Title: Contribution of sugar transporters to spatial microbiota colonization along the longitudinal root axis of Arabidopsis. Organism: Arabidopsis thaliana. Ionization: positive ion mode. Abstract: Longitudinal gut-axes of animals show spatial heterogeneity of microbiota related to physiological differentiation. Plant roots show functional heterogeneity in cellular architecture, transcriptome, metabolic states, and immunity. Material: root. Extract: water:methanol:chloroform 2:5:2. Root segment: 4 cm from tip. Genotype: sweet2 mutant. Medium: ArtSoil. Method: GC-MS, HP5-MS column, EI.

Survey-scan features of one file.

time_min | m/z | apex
14.70 | 271.1 | 2.5e3
14.70 | 87.0 | 2.5e3
14.70 | 361.1 | 2.2e3
14.70 | 377.2 | 5.6e3
14.70 | 169.0 | 5.1e3
14.70 | 290.1 | 4.5e3
14.70 | 317.1 | 2.7e3
14.70 | 287.0 | 2.6e3
14.70 | 185.0 | 2.1e3
14.70 | 296.1 | 2.0e3
14.72 | 241.1 | 2.1e3
14.75 | 142.0 | 5.7e3
14.75 | 265.1 | 3.9e3
14.75 | 432.2 | 2.7e3
14.75 | 358.1 | 2.6e3
14.75 | 274.1 | 1.7e4
14.75 | 190.1 | 1.3e4
14.75 | 163.0 | 1.3e4
14.75 | 234.1 | 1.0e4
14.75 | 232.1 | 1.0e4
14.75 | 365.2 | 1.0e4
14.75 | 134.0 | 9.9e3
14.75 | 203.1 | 8.0e3
14.75 | 269.1 | 7.4e3
14.75 | 172.1 | 6.9e3
14.75 | 243.1 | 6.0e3
14.75 | 145.0 | 5.8e3
14.75 | 275.1 | 5.7e3
14.75 | 83.0 | 5.6e3
14.75 | 263.1 | 5.1e3
14.75 | 186.0 | 5.0e3
14.75 | 245.1 | 4.9e3
14.75 | 135.0 | 4.7e3
14.75 | 333.1 | 4.0e3
14.75 | 279.1 | 3.9e3
14.75 | 247.1 | 3.7e3
14.75 | 235.0 | 3.4e3
14.75 | 345.1 | 2.9e3
14.75 | 82.0 | 2.8e3
14.75 | 144.0 | 2.5e3
14.75 | 99.0 | 2.4e3
14.75 | 334.1 | 2.3e3
14.75 | 240.0 | 2.3e3
14.75 | 187.0 | 2.3e3
14.75 | 448.2 | 2.0e3
14.75 | 130.0 | 1.7e4
14.75 | 262.1 | 1.6e4
14.75 | 201.1 | 1.6e4
14.75 | 216.1 | 1.5e4
14.75 | 233.1 | 1.4e4
14.75 | 221.1 | 1.3e4
14.75 | 306.1 | 1.1e4
14.75 | 143.0 | 1.0e4
14.75 | 244.1 | 9.6e3
14.75 | 101.0 | 8.5e3
14.75 | 300.1 | 8.3e3
14.75 | 177.0 | 8.3e3
14.75 | 374.1 | 7.9e3
14.75 | 246.1 | 7.5e3
14.75 | 376.2 | 7.1e3
14.75 | 173.1 | 7.1e3
14.75 | 102.0 | 6.7e3
14.75 | 332.1 | 6.3e3
14.75 | 114.0 | 6.1e3
14.75 | 343.1 | 5.8e3
14.75 | 116.0 | 5.5e3
14.75 | 202.1 | 5.4e3
14.75 | 215.1 | 5.2e3
14.75 | 466.2 | 5.2e3
14.75 | 210.1 | 5.2e3
14.75 | 344.1 | 4.9e3
14.75 | 115.0 | 4.9e3
14.75 | 276.1 | 4.7e3
14.75 | 366.2 | 4.7e3
14.75 | 242.1 | 3.9e3
14.75 | 302.1 | 3.8e3
14.75 | 270.1 | 3.5e3
14.75 | 256.1 | 3.5e3
14.75 | 422.2 | 3.0e3
14.75 | 268.1 | 3.0e3
14.75 | 390.2 | 2.8e3
14.75 | 264.0 | 2.4e3
14.75 | 259.1 | 2.4e3
14.75 | 170.0 | 2.3e3
14.75 | 346.1 | 2.1e3
14.75 | 152.0 | 2.1e3
14.75 | 85.0 | 2.0e3
14.76 | 72.1 | 9.0e3
14.76 | 278.1 | 7.6e3
14.76 | 464.2 | 3.7e3
14.76 | 260.1 | 2.9e3
14.76 | 304.1 | 2.6e3
14.76 | 113.0 | 2.6e3
14.76 | 209.0 | 2.1e3
14.80 | 146.1 | 4.5e3
14.80 | 88.0 | 3.7e3
14.80 | 128.1 | 1.8e4
14.80 | 200.1 | 1.0e4
14.80 | 228.1 | 8.4e3
14.80 | 86.0 | 6.5e3
14.80 | 329.1 | 5.5e3
14.80 | 140.0 | 5.1e3
14.80 | 214.1 | 4.1e3
14.80 | 435.2 | 2.9e3
14.80 | 186.0 | 2.8e3
14.81 | 100.0 | 1.1e4
14.81 | 434.3 | 6.0e3
14.81 | 172.1 | 5.5e3
14.81 | 202.1 | 4.5e3
14.81 | 273.1 | 3.9e3
14.81 | 112.0 | 2.7e3
14.81 | 272.1 | 2.3e3
14.81 | 151.0 | 2.1e3
14.81 | 419.2 | 2.1e3
14.81 | 188.1 | 1.8e4
14.81 | 428.2 | 8.2e3
14.81 | 429.2 | 4.0e3
14.81 | 330.1 | 3.6e3
14.81 | 245.0 | 2.9e3
14.81 | 518.3 | 1.4e4
14.81 | 403.2 | 5.5e3
14.81 | 430.2 | 2.4e3
14.81 | 503.2 | 2.3e3
14.82 | 155.1 | 6.3e3
14.82 | 254.1 | 9.7e3
14.82 | 303.1 | 3.5e3
14.83 | 243.1 | 4.4e3
14.83 | 203.1 | 3.5e3
14.83 | 169.0 | 3.2e3
14.83 | 110.0 | 1.8e4
14.83 | 219.1 | 6.8e3
14.83 | 241.1 | 5.5e3
14.83 | 257.1 | 2.8e3
14.83 | 233.0 | 2.2e3
14.83 | 259.0 | 2.1e3
14.83 | 242.1 | 2.1e3
14.84 | 361.2 | 8.4e3
14.84 | 450.2 | 3.5e3
14.84 | 271.1 | 2.4e3
14.84 | 467.2 | 2.2e3
14.87 | 145.0 | 2.9e3
14.88 | 132.0 | 5.0e3
14.88 | 299.2 | 1.1e4
14.90 | 293.1 | 4.4e3
14.90 | 210.1 | 3.7e3
14.90 | 308.1 | 2.5e3
14.90 | 324.1 | 2.8e3
14.90 | 229.1 | 9.1e3
14.90 | 235.1 | 3.4e3
14.91 | 133.0 | 1.2e4
14.91 | 201.1 | 4.0e3
14.91 | 177.0 | 2.5e3
14.91 | 163.0 | 2.4e3
14.91 | 203.0 | 2.3e3
14.91 | 306.1 | 2.0e3
14.91 | 129.0 | 1.4e4
14.91 | 157.0 | 1.3e4
14.91 | 117.0 | 1.1e4
14.91 | 204.1 | 1.0e4
14.91 | 189.0 | 8.5e3
14.91 | 161.0 | 7.1e3
14.91 | 89.0 | 5.6e3
14.91 | 307.1 | 5.0e3
14.91 | 230.0 | 4.4e3
14.91 | 305.1 | 4.2e3
14.91 | 277.1 | 4.1e3
14.91 | 190.0 | 3.1e3
14.91 | 231.0 | 2.4e3
14.91 | 186.0 | 2.0e3
14.91 | 233.1 | 5.4e3
14.91 | 191.0 | 4.8e3
14.91 | 291.1 | 4.1e3
14.92 | 268.1 | 2.6e3
14.93 | 202.1 | 4.7e3
14.93 | 328.0 | 2.6e3
14.95 | 165.0 | 2.0e3
14.95 | 192.0 | 2.0e3
14.95 | 100.0 | 1.2e4
14.95 | 179.1 | 9.5e3
14.95 | 281.1 | 6.7e3
14.95 | 355.1 | 2.9e3
14.95 | 180.0 | 2.8e3
14.95 | 146.1 | 2.2e3
14.95 | 354.2 | 5.8e3
14.95 | 382.2 | 3.9e3
14.95 | 282.1 | 2.5e3
14.95 | 265.0 | 2.5e3
14.97 | 245.1 | 2.3e3
14.97 | 299.2 | 9.9e3
15.01 | 244.1 | 9.9e3
15.01 | 205.1 | 9.5e3
15.01 | 117.0 | 5.6e3
15.02 | 206.1 | 2.7e3
15.02 | 319.1 | 7.2e3
15.07 | 374.1 | 1.1e4
15.08 | 160.0 | 3.0e3
15.11 | 332.1 | 1.8e4
15.11 | 333.1 | 8.7e3
15.11 | 135.0 | 5.6e3
15.11 | 334.1 | 4.0e3
